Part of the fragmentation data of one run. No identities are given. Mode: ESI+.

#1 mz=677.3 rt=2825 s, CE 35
Product m/z, rel. int.
482.2, 2
490.1, 4
492.3, 3
506.2, 2
514.1, 17
520.2, 45
521.3, 2
522.3, 100
538.2, 6
641.3, 5
645.2, 34
659.1, 16

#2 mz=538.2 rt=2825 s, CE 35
Product m/z, rel. int.
341.1, 4
357.0, 3
373.2, 9
385.1, 3
465.2, 5
488.3, 2
506.2, 100
510.2, 4
519.6, 3
520.2, 11

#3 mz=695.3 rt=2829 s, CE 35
Product m/z, rel. int.
373.2, 18
428.3, 4
446.3, 4
447.3, 2
480.2, 3
506.1, 9
510.2, 5
530.2, 3
538.1, 100
619.2, 4
627.2, 3
631.3, 6
635.3, 3
644.2, 3
645.3, 7
649.2, 4
651.4, 9
658.6, 10
659.3, 33
662.4, 7
663.2, 25
667.2, 32
676.1, 16
677.2, 30

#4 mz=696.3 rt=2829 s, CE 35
Product m/z, rel. int.
373.1, 12
374.2, 12
429.1, 3
430.3, 3
447.4, 4
506.2, 8
507.2, 4
510.3, 4
511.2, 6
521.5, 2
523.2, 2
525.0, 3
526.4, 2
531.3, 4
538.1, 51
539.1, 100
619.7, 3
628.3, 4
631.4, 3
632.2, 4
633.4, 3
642.2, 4
646.0, 11
650.4, 6
652.3, 4
655.5, 3
659.7, 20
660.4, 23
663.1, 10
664.3, 38
666.5, 2
667.4, 7
668.2, 33
677.1, 8
678.2, 33
686.7, 3

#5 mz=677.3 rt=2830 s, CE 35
Product m/z, rel. int.
490.2, 4
492.2, 3
506.2, 3
514.2, 9
520.3, 45
522.2, 100
538.3, 6
641.2, 4
644.6, 3
645.3, 25
659.1, 13

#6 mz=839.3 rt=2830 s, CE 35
Product m/z, rel. int.
331.2, 2
349.0, 7
405.1, 4
493.2, 100
494.3, 18
531.1, 3
658.2, 3
659.2, 3
677.1, 2
678.0, 3
807.2, 3
811.2, 5
812.3, 3
821.2, 3
824.3, 3

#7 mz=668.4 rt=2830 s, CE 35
Product m/z, rel. int.
214.2, 2
217.1, 3
273.0, 4
274.1, 16
275.1, 3
290.1, 9
292.2, 3
293.2, 9
310.2, 77
319.3, 4
336.2, 30
341.3, 6
398.3, 3
410.3, 5
437.7, 6
438.4, 15
455.2, 100
487.2, 4
505.4, 3
526.1, 2
650.4, 26
651.3, 2

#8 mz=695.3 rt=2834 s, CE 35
Product m/z, rel. int.
373.2, 9
427.7, 2
428.4, 4
429.5, 2
446.4, 4
480.3, 2
506.1, 9
510.1, 3
519.9, 3
522.1, 3
538.1, 100
619.3, 5
627.3, 2
631.1, 3
633.8, 3
635.4, 3
644.2, 4
645.1, 6
651.4, 5
658.2, 11
659.2, 32
662.4, 13
663.3, 32
667.2, 15
676.2, 33
677.2, 34
678.2, 4

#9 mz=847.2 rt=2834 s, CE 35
Product m/z, rel. int.
239.1, 12
312.2, 17
323.2, 17
343.1, 22
454.3, 12
506.4, 13
508.0, 14
533.1, 12
536.1, 10
579.3, 48
592.1, 23
603.8, 29
610.6, 15
620.4, 15
630.4, 29
654.0, 15
671.6, 58
685.3, 25
734.6, 37
748.5, 12
757.1, 14
759.3, 13
770.6, 28
772.3, 10
779.4, 16
786.6, 21
788.3, 11
789.2, 13
796.8, 17
810.4, 22
814.9, 100
826.5, 74
828.5, 49
829.2, 22
831.2, 37
832.2, 32

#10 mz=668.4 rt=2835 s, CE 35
Product m/z, rel. int.
214.0, 3
256.9, 4
273.1, 6
274.1, 16
275.1, 2
290.2, 7
292.2, 5
293.2, 10
310.2, 74
319.1, 6
336.1, 29
341.2, 7
398.2, 4
410.2, 4
438.2, 24
455.2, 100
487.3, 2
505.4, 2
526.2, 4
650.3, 33
651.3, 2

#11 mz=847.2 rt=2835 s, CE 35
Product m/z, rel. int.
347.8, 14
353.2, 24
400.3, 24
488.0, 22
490.4, 12
532.4, 11
535.5, 11
550.3, 12
575.5, 11
607.1, 21
616.4, 23
619.4, 13
627.6, 20
629.4, 21
632.6, 17
635.2, 17
654.4, 11
668.4, 14
671.3, 32
672.4, 29
673.3, 20
680.3, 35
685.3, 24
723.6, 32
727.4, 22
751.9, 21
755.5, 14
790.3, 36
798.3, 27
803.4, 13
811.7, 16
815.3, 62
816.3, 78
828.5, 94
829.7, 100
832.0, 26

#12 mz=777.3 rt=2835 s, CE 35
Product m/z, rel. int.
727.2, 3
745.3, 100
759.2, 2

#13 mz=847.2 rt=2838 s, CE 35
Product m/z, rel. int.
281.1, 26
329.1, 27
336.5, 16
343.6, 10
389.3, 31
393.2, 20
394.2, 28
398.3, 24
432.6, 27
490.2, 12
508.2, 15
510.2, 28
520.0, 17
522.1, 28
626.4, 10
627.5, 17
639.5, 34
684.1, 25
685.1, 73
686.3, 38
691.4, 26
703.1, 33
718.4, 80
726.2, 20
732.8, 25
744.4, 24
758.3, 12
797.3, 37
811.1, 100
815.2, 46
819.6, 41
829.1, 73
830.0, 13

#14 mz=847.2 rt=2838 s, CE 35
Product m/z, rel. int.
331.1, 3
332.1, 11
333.1, 4
339.1, 46
340.0, 5
347.2, 100
348.1, 10
389.2, 14
473.2, 2
491.1, 9
501.2, 5
502.2, 2
509.2, 3
523.0, 3
526.5, 2
671.5, 2
672.2, 2
675.5, 3
685.0, 4
686.2, 7
753.6, 3
767.5, 2
783.4, 2
794.2, 6
803.4, 5
811.1, 4
811.9, 3
815.2, 5
816.2, 7
818.6, 2
822.7, 3
826.4, 4
827.2, 3
829.1, 8
830.2, 13
835.4, 3

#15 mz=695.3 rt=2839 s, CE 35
Product m/z, rel. int.
287.0, 3
347.1, 4
373.2, 5
429.1, 2
446.3, 4
447.3, 2
464.4, 4
506.2, 9
510.2, 3
520.3, 4
524.1, 4
538.2, 100
619.3, 4
625.9, 2
627.1, 8
641.3, 4
645.1, 15
651.1, 3
658.3, 5
659.2, 29
662.2, 4
663.3, 61
667.3, 7
676.3, 15
677.2, 27
678.1, 4

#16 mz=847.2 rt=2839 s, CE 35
Product m/z, rel. int.
303.4, 17
321.2, 14
340.2, 18
347.1, 46
354.5, 9
390.2, 14
412.1, 10
415.5, 11
491.2, 10
493.5, 11
511.1, 12
552.8, 10
567.1, 10
585.1, 9
627.5, 22
652.0, 11
655.5, 9
657.8, 12
672.9, 19
673.6, 14
685.4, 11
687.4, 25
694.6, 28
702.1, 11
717.2, 9
728.2, 11
743.2, 9
748.1, 41
776.6, 39
787.4, 12
817.1, 100
817.9, 26
823.8, 17
824.6, 11
825.5, 12
831.3, 52

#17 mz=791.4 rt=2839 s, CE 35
Product m/z, rel. int.
613.3, 4
741.5, 6
742.4, 18
759.3, 100
773.5, 5
774.3, 14

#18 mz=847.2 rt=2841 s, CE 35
Product m/z, rel. int.
292.8, 35
299.1, 27
314.1, 20
346.9, 100
427.4, 14
443.4, 19
447.2, 17
491.2, 44
509.0, 32
512.3, 25
529.3, 20
548.3, 19
567.6, 11
581.5, 31
592.4, 13
640.9, 24
643.5, 34
648.6, 25
653.0, 29
667.7, 18
672.4, 17
673.3, 14
685.4, 24
688.6, 24
707.4, 34
724.8, 22
742.8, 18
748.2, 62
782.0, 21
790.7, 31
803.3, 24
815.6, 12
829.0, 59
829.6, 24
831.6, 17
832.3, 36

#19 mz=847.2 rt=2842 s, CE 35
Product m/z, rel. int.
289.3, 2
321.1, 4
332.0, 14
339.0, 43
340.1, 6
347.0, 100
348.2, 15
389.1, 15
390.2, 3
408.4, 3
473.3, 3
491.1, 9
492.4, 5
501.0, 6
509.1, 17
524.3, 2
598.2, 3
644.5, 3
671.4, 3
672.8, 4
685.1, 11
686.1, 6
712.4, 3
793.0, 3
793.7, 10
797.4, 2
804.2, 5
808.0, 3
812.6, 4
815.1, 11
816.2, 10
825.6, 3
829.3, 14
830.1, 14
831.4, 6
839.2, 3

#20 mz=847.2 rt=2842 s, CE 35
Product m/z, rel. int.
332.3, 12
347.3, 17
407.5, 6
449.1, 15
451.2, 7
473.2, 6
488.3, 7
492.8, 7
498.1, 6
510.6, 10
522.3, 10
527.0, 10
531.5, 6
552.4, 9
616.3, 4
630.4, 6
639.2, 13
642.0, 26
645.5, 16
669.1, 5
673.4, 34
687.1, 18
695.3, 13
717.3, 6
718.4, 11
728.1, 43
735.4, 29
737.4, 6
759.5, 8
770.5, 8
775.3, 8
802.0, 20
804.4, 6
805.3, 10
817.2, 100
831.0, 44

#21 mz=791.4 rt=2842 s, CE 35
Product m/z, rel. int.
613.3, 4
741.5, 5
742.4, 18
759.3, 100
773.5, 5
774.3, 14

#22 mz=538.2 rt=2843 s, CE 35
Product m/z, rel. int.
341.1, 3
373.2, 9
385.1, 2
465.3, 7
506.1, 100
510.2, 4
520.1, 6

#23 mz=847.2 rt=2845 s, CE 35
Product m/z, rel. int.
332.3, 6
340.3, 13
341.0, 10
347.1, 28
348.1, 9
361.4, 16
390.2, 5
402.4, 7
488.2, 20
490.2, 13
491.8, 15
493.4, 14
501.7, 6
524.3, 6
533.9, 7
562.9, 7
576.5, 7
578.2, 14
606.3, 9
636.2, 7
655.0, 8
657.3, 15
673.4, 21
686.2, 14
692.4, 17
700.5, 6
720.1, 18
728.3, 36
787.2, 6
799.1, 21
803.5, 7
805.4, 8
817.2, 100
829.6, 46
830.4, 6
831.4, 26

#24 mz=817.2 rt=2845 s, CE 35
Product m/z, rel. int.
312.7, 72
347.1, 90
460.0, 18
509.2, 24
518.3, 67
566.2, 16
619.5, 43
623.0, 84
641.2, 10
654.8, 98
687.4, 16
725.3, 33
738.4, 32
766.9, 92
784.5, 100
786.4, 23
799.1, 27
801.4, 61

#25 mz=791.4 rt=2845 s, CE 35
Product m/z, rel. int.
613.3, 4
741.4, 5
742.3, 19
759.3, 100
773.6, 6
774.3, 13

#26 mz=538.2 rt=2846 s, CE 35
Product m/z, rel. int.
341.1, 2
373.2, 11
385.1, 3
465.2, 8
478.3, 2
506.1, 100
510.2, 3
520.1, 7

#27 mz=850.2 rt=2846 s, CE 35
Product m/z, rel. int.
364.5, 9
389.0, 8
407.7, 11
434.4, 15
468.2, 10
490.2, 17
490.9, 17
510.1, 9
552.1, 15
553.1, 21
558.4, 11
584.4, 12
602.3, 16
634.9, 13
670.2, 23
673.4, 18
674.5, 27
682.1, 23
684.1, 10
688.3, 9
703.1, 18
728.4, 18
729.3, 30
733.0, 19
758.1, 9
778.2, 14
788.2, 11
797.8, 26
805.0, 21
814.6, 12
817.4, 100
818.4, 66
820.3, 17
831.5, 92
832.3, 48
834.8, 15

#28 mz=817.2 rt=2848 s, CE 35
Product m/z, rel. int.
302.5, 4
309.2, 18
316.1, 3
316.9, 2
331.2, 4
332.1, 10
338.8, 3
347.1, 100
389.3, 12
447.4, 4
492.3, 8
518.2, 5
652.9, 2
654.2, 4
679.6, 3
724.9, 3
767.4, 4
787.5, 2
790.4, 2
799.1, 7

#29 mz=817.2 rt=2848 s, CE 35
Product m/z, rel. int.
275.2, 3
288.2, 6
292.2, 2
308.9, 21
310.1, 15
317.0, 4
321.3, 7
332.1, 36
339.0, 5
339.9, 3
347.0, 100
348.1, 94
357.3, 3
389.3, 12
471.8, 6
479.4, 3
488.2, 6
506.8, 7
509.2, 7
525.1, 4
588.5, 6
643.4, 9
655.1, 3
656.5, 6
666.2, 4
681.2, 5
687.1, 5
730.1, 8
759.8, 3
776.1, 5
781.9, 9
785.9, 5
789.7, 3
792.3, 11
796.2, 5
800.3, 4

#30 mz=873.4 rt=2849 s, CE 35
Product m/z, rel. int.
413.1, 41
431.1, 23
449.5, 5
527.2, 5
534.1, 5
537.9, 20
539.2, 13
548.8, 4
606.3, 6
611.2, 9
613.2, 7
661.2, 28
675.5, 4
679.2, 43
681.3, 4
688.3, 3
711.2, 8
726.6, 4
740.2, 5
775.1, 11
784.4, 9
792.5, 7
820.4, 4
823.1, 5
829.4, 7
833.5, 4
836.9, 26
837.9, 4
839.8, 16
841.2, 26
842.0, 6
848.2, 8
855.0, 100
856.2, 5
857.9, 15
859.8, 6

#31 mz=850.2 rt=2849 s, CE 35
Product m/z, rel. int.
322.4, 8
347.4, 14
358.3, 24
359.1, 8
365.1, 9
392.3, 18
407.6, 12
416.6, 8
460.4, 8
462.5, 7
488.7, 27
507.4, 9
508.7, 9
514.5, 7
549.4, 14
572.3, 14
601.2, 6
627.9, 18
648.1, 25
648.9, 15
672.4, 13
673.5, 12
675.0, 45
687.2, 23
722.3, 9
788.7, 44
800.0, 11
806.4, 44
809.1, 14
817.4, 21
818.3, 64
820.3, 18
831.5, 17
832.2, 100
837.3, 14
839.1, 39

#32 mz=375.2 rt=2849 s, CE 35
Product m/z, rel. int.
166.0, 3
343.0, 100
357.1, 9

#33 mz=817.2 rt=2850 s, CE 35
Product m/z, rel. int.
286.0, 92
290.2, 13
309.0, 34
311.5, 18
332.0, 70
347.1, 93
389.1, 39
550.2, 31
609.4, 17
619.5, 37
637.1, 9
640.3, 100
642.6, 33
767.4, 16
772.1, 12
773.4, 24
798.4, 8
799.3, 84

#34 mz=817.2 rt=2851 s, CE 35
Product m/z, rel. int.
301.2, 4
309.1, 11
310.1, 15
331.4, 2
333.0, 3
340.1, 3
347.1, 90
348.1, 100
360.0, 2
404.0, 7
459.9, 4
488.3, 3
490.0, 5
492.1, 5
493.1, 6
509.1, 13
510.0, 4
534.5, 3
583.6, 9
624.4, 2
635.3, 7
638.6, 3
642.5, 2
656.5, 7
680.9, 6
740.3, 2
745.4, 9
770.4, 5
773.2, 4
775.3, 3
782.3, 9
786.2, 11
800.2, 11
800.8, 8

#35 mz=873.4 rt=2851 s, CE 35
Product m/z, rel. int.
263.3, 3
287.2, 5
347.3, 3
395.3, 4
413.3, 13
431.2, 12
449.2, 7
507.2, 4
521.4, 3
525.2, 8
526.4, 3
538.1, 4
564.2, 5
617.3, 4
628.6, 3
647.4, 3
661.4, 18
679.2, 38
696.1, 5
697.4, 3
708.9, 4
710.1, 8
711.2, 22
718.7, 8
722.1, 3
726.1, 3
732.8, 4
740.3, 4
760.2, 3
791.4, 3
819.9, 10
836.9, 31
840.0, 7
841.5, 5
846.9, 10
855.2, 100

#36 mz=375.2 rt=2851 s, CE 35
Product m/z, rel. int.
166.1, 2
343.0, 100
357.1, 10

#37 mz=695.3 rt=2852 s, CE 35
Product m/z, rel. int.
251.1, 4
287.1, 3
348.0, 3
358.4, 5
445.3, 8
446.5, 3
447.4, 5
483.1, 4
506.0, 7
507.1, 15
521.4, 3
523.5, 4
534.5, 3
538.0, 27
539.2, 83
550.8, 5
563.3, 5
567.4, 3
578.5, 6
586.3, 3
600.7, 5
602.4, 5
620.3, 6
631.6, 7
646.2, 29
652.4, 4
659.7, 30
660.3, 41
663.1, 10
664.2, 100
666.5, 3
668.0, 5
677.3, 11
678.3, 53
679.1, 3
683.4, 10

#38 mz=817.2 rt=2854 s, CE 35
Product m/z, rel. int.
309.1, 38
323.1, 15
325.0, 25
341.3, 19
347.1, 36
348.4, 15
361.9, 12
488.0, 15
489.6, 32
490.2, 10
490.8, 23
508.8, 11
510.5, 12
549.4, 14
590.2, 10
630.8, 29
638.7, 10
640.3, 41
649.6, 15
650.3, 45
651.3, 40
655.4, 100
656.5, 41
671.7, 11
687.3, 12
702.4, 16
711.1, 25
722.1, 34
739.3, 20
741.5, 23
742.6, 19
750.2, 11
773.5, 14
781.4, 10
799.3, 44
800.4, 17

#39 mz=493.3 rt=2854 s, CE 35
Product m/z, rel. int.
303.3, 4
351.1, 2
373.3, 4
439.3, 54
457.3, 85
475.3, 100

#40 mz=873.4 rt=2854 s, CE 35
Product m/z, rel. int.
307.1, 18
455.5, 9
496.8, 79
525.1, 17
526.9, 48
548.4, 22
577.9, 37
610.6, 39
619.6, 18
620.6, 23
697.6, 33
710.4, 20
711.5, 95
722.7, 24
752.6, 60
813.5, 23
822.9, 14
829.5, 15
836.1, 45
837.0, 15
855.3, 100
856.2, 74
856.9, 17

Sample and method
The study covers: Daucus carota, Capsicum annuum, Malus pumila, Brassica oleracea var. italica
MS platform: LTQ-FT (Thermo Fisher Scientific)
Sample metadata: organism: Spinacia oleracea; isolate: KDRI2022_SE62_KP013; tissue: shoot
Title: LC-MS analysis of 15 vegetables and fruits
